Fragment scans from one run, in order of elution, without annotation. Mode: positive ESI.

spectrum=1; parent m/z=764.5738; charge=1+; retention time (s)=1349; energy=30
Peak m/z,Relative %
102.1274,100
274.2214,2
372.2086,3
624.4510,2

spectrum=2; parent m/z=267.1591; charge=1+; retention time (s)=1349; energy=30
Peak m/z,Relative %
70.3250,85
70.7974,90
77.6343,89
80.9773,95
90.9434,90
95.5783,94
111.2657,100

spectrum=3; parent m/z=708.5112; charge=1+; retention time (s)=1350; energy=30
Peak m/z,Relative %
117.8875,46
117.9469,41
266.2638,44
341.4167,43
495.2689,100
551.3300,44
607.3925,65

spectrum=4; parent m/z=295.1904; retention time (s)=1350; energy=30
Peak m/z,Relative %
79.6560,87
100.7179,89
154.4989,78
197.0572,100
205.3218,89
206.8018,91

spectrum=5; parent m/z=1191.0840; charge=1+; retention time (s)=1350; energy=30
Peak m/z,Relative %
154.9956,100
267.5675,94
337.4903,90

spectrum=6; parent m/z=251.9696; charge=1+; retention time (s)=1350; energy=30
Peak m/z,Relative %
65.8530,18
71.6780,18
79.4994,20
102.1272,100

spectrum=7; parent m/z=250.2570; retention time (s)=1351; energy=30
Peak m/z,Relative %
118.1228,36
119.1260,19
132.1380,100
133.1416,81

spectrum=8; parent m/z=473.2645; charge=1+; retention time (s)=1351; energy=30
Peak m/z,Relative %
59.0603,100
206.9699,24
242.9374,26

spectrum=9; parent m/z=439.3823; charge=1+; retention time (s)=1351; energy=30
Peak m/z,Relative %
89.0596,69
102.1265,64
133.0856,100
156.8132,55
398.8786,65

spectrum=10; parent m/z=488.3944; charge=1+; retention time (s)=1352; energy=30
Peak m/z,Relative %
56.2618,79
103.7411,75
116.3849,82
149.2309,76
431.8183,82
436.3636,100

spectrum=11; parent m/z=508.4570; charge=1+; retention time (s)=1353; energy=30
Peak m/z,Relative %
55.7574,46
79.6361,54
88.1119,100
120.6037,42
198.3634,52

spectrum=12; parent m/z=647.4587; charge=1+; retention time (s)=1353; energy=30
Peak m/z,Relative %
107.8874,18
153.1563,19
374.7078,17
647.4584,100

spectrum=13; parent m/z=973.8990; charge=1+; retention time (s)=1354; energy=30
Peak m/z,Relative %
116.9832,86
159.9160,91
160.0394,79
163.0196,79
164.1331,95
166.8865,80
182.0159,78
195.9606,87
210.2587,79
235.8664,93
252.2715,81
328.2234,100
329.8302,79
334.8819,88
384.7716,80
397.6663,79
416.7078,94
458.3200,81
529.1172,85
567.6294,89
585.5753,85
638.1966,95
686.1403,86
714.0096,83
795.5712,83
826.0291,85
860.5224,96
912.9206,84

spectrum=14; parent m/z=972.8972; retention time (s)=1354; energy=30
Peak m/z,Relative %
102.9879,100
107.0538,82
114.0570,83
123.1184,93
124.9477,88
165.9018,93
167.9839,80
174.9632,87
202.9150,94
203.0867,81
223.8193,77
307.9728,84
333.0383,90
375.3110,81
382.0044,84
403.9167,85
454.8684,77
514.1179,80
558.7801,91
600.8447,78
602.0807,89
620.4510,78
645.8140,80
670.2197,86
790.2459,77
837.0425,77
919.8102,88
937.2429,81

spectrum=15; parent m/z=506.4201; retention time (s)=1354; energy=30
Peak m/z,Relative %
88.1120,100
101.0756,51
128.0490,51
146.0830,50
168.1041,49
232.1129,50
342.3951,52
389.4362,46
412.0559,52

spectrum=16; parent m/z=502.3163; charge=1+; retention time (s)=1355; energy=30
Peak m/z,Relative %
74.5005,23
88.1120,100
90.2927,22
182.3938,25
190.2660,24
228.3107,28
378.1292,23
469.2085,22

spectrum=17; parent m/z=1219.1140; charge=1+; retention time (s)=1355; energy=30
Peak m/z,Relative %
147.5797,81
173.9107,97
928.1131,100
1216.1420,85

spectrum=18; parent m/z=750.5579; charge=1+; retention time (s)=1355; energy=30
Peak m/z,Relative %
88.1119,100
360.3007,3
415.8094,2
566.7133,3

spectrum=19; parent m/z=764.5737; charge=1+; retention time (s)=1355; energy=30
Peak m/z,Relative %
82.3705,2
102.1274,100
113.1700,3
136.3426,2
156.1718,2

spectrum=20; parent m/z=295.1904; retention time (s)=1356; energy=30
Peak m/z,Relative %
51.7117,85
80.2793,98
114.2433,81
193.0747,100

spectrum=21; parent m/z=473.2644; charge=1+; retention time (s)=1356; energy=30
Peak m/z,Relative %
51.3746,22
59.0604,100
74.6236,23
147.1878,23
149.7936,21
162.4171,24
174.5481,24

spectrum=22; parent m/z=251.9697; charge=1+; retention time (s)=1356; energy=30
Peak m/z,Relative %
93.9847,16
100.0918,17
102.1274,100

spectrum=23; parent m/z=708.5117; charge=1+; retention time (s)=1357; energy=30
Peak m/z,Relative %
133.9784,34
155.8250,33
262.1675,31
330.9117,32
444.7724,30
495.2650,100
522.8333,35
551.3283,45
607.3930,69

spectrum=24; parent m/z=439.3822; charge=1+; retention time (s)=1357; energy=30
Peak m/z,Relative %
98.2342,100
179.1450,94
222.4090,83

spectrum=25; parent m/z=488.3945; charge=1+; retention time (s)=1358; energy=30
Peak m/z,Relative %
88.1124,88
135.8569,98
178.8899,91
239.7375,100

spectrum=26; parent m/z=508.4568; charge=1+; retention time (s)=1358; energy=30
Peak m/z,Relative %
62.0376,29
88.1118,100
192.1583,29
220.9788,26

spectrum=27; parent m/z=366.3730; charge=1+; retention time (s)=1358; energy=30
Peak m/z,Relative %
56.4175,48
61.8675,53
65.4990,46
84.7260,56
100.4841,47
178.6473,48
203.6292,49
224.6883,54
243.7065,43
286.1201,53
366.3750,100

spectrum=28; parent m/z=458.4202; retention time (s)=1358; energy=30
Peak m/z,Relative %
88.1120,100
122.1979,32

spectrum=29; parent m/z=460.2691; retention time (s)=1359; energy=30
Peak m/z,Relative %
88.1119,30
119.0857,58
135.0792,31
159.0650,100
383.3170,62

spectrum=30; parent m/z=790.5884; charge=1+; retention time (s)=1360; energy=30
Peak m/z,Relative %
89.0598,100
133.0861,79
184.0733,59
496.4093,33

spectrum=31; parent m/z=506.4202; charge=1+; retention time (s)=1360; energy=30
Peak m/z,Relative %
58.6014,37
88.1118,100
89.8292,36
90.0461,31
93.3706,37
385.6207,38

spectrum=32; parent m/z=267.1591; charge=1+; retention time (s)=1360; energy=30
Peak m/z,Relative %
79.9807,91
126.3810,100

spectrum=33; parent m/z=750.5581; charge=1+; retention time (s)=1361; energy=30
Peak m/z,Relative %
88.1119,100
102.0237,2
157.9504,2
267.7956,2

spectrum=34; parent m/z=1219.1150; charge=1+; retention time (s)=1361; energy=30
Peak m/z,Relative %
130.0681,58
841.8904,58
917.8300,100
1129.2679,71

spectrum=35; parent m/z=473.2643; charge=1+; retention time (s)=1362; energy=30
Peak m/z,Relative %
59.0603,100
110.0872,40

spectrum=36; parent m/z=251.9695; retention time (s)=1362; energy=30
Peak m/z,Relative %
53.3142,20
59.1254,20
67.1955,19
96.2549,20
102.1275,100

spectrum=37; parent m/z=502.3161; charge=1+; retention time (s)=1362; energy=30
Peak m/z,Relative %
57.3518,20
59.7071,21
59.7112,25
88.1119,100
300.6614,23
485.5938,26
488.4122,23

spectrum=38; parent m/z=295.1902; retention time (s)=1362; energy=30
Peak m/z,Relative %
51.5942,85
59.3284,78
70.0617,90
76.2284,87
81.6938,86
95.1237,83
101.3110,79
106.7512,100

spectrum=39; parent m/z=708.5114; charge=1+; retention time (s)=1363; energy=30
Peak m/z,Relative %
495.2664,63
513.9182,35
551.3302,100
607.3958,47
666.9073,33

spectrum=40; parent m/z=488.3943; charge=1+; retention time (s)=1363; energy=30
Peak m/z,Relative %
83.0678,57
88.1121,100
100.0163,54
220.0943,59
278.1336,58

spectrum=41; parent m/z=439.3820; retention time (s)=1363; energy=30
Peak m/z,Relative %
53.4756,62
59.7132,78
66.1551,76
77.9868,78
99.2178,73
297.9729,97
353.3408,100

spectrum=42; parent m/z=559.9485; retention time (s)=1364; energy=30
Peak m/z,Relative %
64.7541,39
87.0438,39
92.4923,44
525.8973,46
543.9059,100

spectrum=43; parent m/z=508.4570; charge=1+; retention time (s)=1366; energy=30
Peak m/z,Relative %
56.0632,35
68.0067,33
88.1120,100
135.8889,33
164.0267,35
260.2027,41
262.8345,35

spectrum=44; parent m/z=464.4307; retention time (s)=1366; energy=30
Peak m/z,Relative %
74.0962,100
88.1114,9
194.0794,6
365.1086,7

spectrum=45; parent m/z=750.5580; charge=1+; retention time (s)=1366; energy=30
Peak m/z,Relative %
86.1427,2
88.1119,100
123.8792,3
176.6544,2
297.0647,2

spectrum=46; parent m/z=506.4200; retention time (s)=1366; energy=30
Peak m/z,Relative %
63.0310,41
88.1116,100
205.1233,42
286.7302,39
459.8800,43

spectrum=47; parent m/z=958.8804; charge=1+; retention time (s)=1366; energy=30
Peak m/z,Relative %
119.9058,84
233.1863,92
351.0292,88
619.9954,100
642.1219,89
706.5734,95

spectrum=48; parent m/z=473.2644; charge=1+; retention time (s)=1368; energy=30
Peak m/z,Relative %
59.0603,100
147.0738,31
216.1009,33
411.6568,35
415.6542,32

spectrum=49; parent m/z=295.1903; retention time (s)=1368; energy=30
Peak m/z,Relative %
63.4487,83
79.8061,93
101.1632,87
105.3974,100
152.2532,88
159.5941,88

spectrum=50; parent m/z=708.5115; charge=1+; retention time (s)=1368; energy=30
Peak m/z,Relative %
247.0231,45
297.8030,42
493.1724,38
495.2656,100
515.8549,38
551.3312,82
663.4487,55
691.4407,42

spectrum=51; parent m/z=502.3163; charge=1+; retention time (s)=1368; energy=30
Peak m/z,Relative %
71.3303,22
88.1119,100
102.1280,32
240.3852,25

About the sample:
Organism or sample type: Caenorhabditis elegans
MS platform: Thermo Orbitrap ID-X Tribrid
Material: whole worms (day 1 adults)
Time: day 1 adult
Method: positive mode lipidomics, C18
Medium: NGM plates with OP50, 51 mM NaCl
Genotype: wild type
Run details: sample source: C.Elegans tissue
Title: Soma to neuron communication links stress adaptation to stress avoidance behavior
